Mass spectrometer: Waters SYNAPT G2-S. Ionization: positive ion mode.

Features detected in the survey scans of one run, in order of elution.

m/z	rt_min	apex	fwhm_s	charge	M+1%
635.3218	7.58	6.3e3	14	-	-
723.3651	7.58	5.6e3	30	-	-
619.0623	7.58	5.5e3	26	-	-
467.1764	7.58	5.5e3	18	-	-
658.3328	7.58	4.8e3	26	-	-
774.3903	7.58	4.6e3	25	-	-
825.4159	7.58	4.5e3	18	-	-
779.3769	7.58	4.4e3	35	-	-
612.3114	7.58	3.7e3	35	-	-
736.1560	7.58	3.5e3	25	-	-
532.2712	7.58	3.3e3	39	-	-
603.3124	7.58	3.3e3	30	-	-
656.3448	7.58	3.0e3	30	-	-
719.3499	7.58	2.8e3	47	-	-
735.9561	7.58	2.7e3	39	-	-
701.3546	7.58	2.6e3	26	-	-
585.3085	7.58	2.4e3	44	-	-
676.3397	7.58	2.3e3	26	-	-
783.8468	7.58	2.3e3	56	-	-
597.3019	7.58	2.2e3	47	-	-
752.3547	7.58	2.2e3	21	-	-
753.3711	7.58	2.0e3	60	-	-
725.3588	7.58	2.0e3	81	-	-
587.3028	7.64	8.6e3	26	-	-
641.3097	7.64	7.9e3	30	-	-
619.1911	7.64	6.7e3	18	-	-
697.3532	7.64	4.9e3	23	-	-
638.3109	7.64	4.9e3	26	1	43
705.3585	7.64	3.4e3	21	-	-
695.3379	7.64	3.1e3	63	-	-
640.3328	7.64	2.2e3	72	-	-
601.3185	7.64	2.1e3	34	-	-
511.2668	7.72	7.7e3	21	-	-
637.3097	7.72	5.7e3	30	-	-
683.3444	7.72	3.3e3	44	-	-
716.3325	7.72	2.8e3	30	-	-
631.3102	7.72	2.7e3	47	-	-
645.3073	7.72	2.5e3	63	-	-
686.3418	7.72	2.5e3	72	-	-
608.3112	7.72	2.4e3	42	-	-
668.3198	7.72	2.2e3	30	-	-
784.3536	7.79	3.1e3	21	-	-
794.4023	7.79	2.8e3	25	-	-
638.3350	7.87	6.3e3	17	-	-
580.3009	7.87	5.3e3	17	-	-
715.3454	7.87	2.7e3	102	-	-
655.3005	7.87	2.6e3	34	-	-
849.4014	7.87	2.4e3	39	-	-
706.3504	7.87	2.3e3	107	-	-
726.3383	7.87	2.0e3	21	-	-
847.8943	7.93	7.7e3	17	2	77
335.0211	7.93	4.2e3	21	-	-
598.3115	7.93	2.5e3	39	-	-
651.8046	7.93	2.5e3	16	2	103
255.0648	7.93	2.2e3	16	-	-
629.8210	7.99	6.1e3	56	2	89
642.3172	7.99	2.0e3	63	-	-
534.2779	7.99	1.9e3	42	-	-
739.3582	7.99	1.8e3	21	-	-
684.3242	7.99	1.8e3	21	-	-
280.0954	7.99	1.6e3	68	-	-
594.9428	8.08	4.2e3	16	-	-
190.9330	8.08	3.4e3	352	-	-
738.3462	8.08	2.1e3	39	-	-
836.8948	8.08	1.7e3	39	-	-
808.3895	8.08	1.4e3	26	-	-
688.3471	8.14	7.1e3	17	-	-
727.3583	8.14	7.0e3	30	-	-
841.4344	8.14	6.9e3	26	3	88
740.3572	8.14	2.7e3	65	-	-
848.4235	8.14	2.4e3	34	-	-
634.3037	8.14	2.3e3	51	-	-
695.3616	8.14	2.2e3	30	-	-
762.3746	8.14	2.2e3	34	-	-
763.3579	8.14	2.0e3	74	-	-
676.3174	8.14	1.8e3	25	-	-
771.3909	8.14	1.6e3	17	-	-
687.3517	8.22	4.0e3	51	-	-
492.2588	8.22	3.2e3	39	-	-
677.3272	8.22	2.6e3	42	-	-
660.3140	8.22	2.1e3	30	-	-
562.2811	8.22	2.0e3	26	-	-
789.3798	8.28	5.1e3	60	-	-
649.1346	8.28	4.7e3	21	-	-
656.3249	8.28	3.8e3	21	-	-
617.3125	8.28	3.7e3	30	-	-
665.3349	8.28	3.4e3	46	-	-
616.3192	8.28	3.3e3	22	-	-
639.3017	8.28	3.1e3	60	-	-
533.7734	8.28	3.0e3	35	-	-
645.3165	8.28	2.8e3	30	-	-
275.0908	8.28	2.8e3	21	-	-
696.3420	8.28	2.7e3	51	-	-
590.3161	8.28	2.1e3	26	-	-
633.3108	8.28	2.0e3	34	-	-
551.2723	8.28	2.0e3	30	-	-
698.3391	8.28	1.7e3	46	-	-
735.3517	8.28	1.7e3	17	-	-
713.3262	8.28	1.6e3	16	-	-
291.1625	8.37	9.6e3	21	-	-
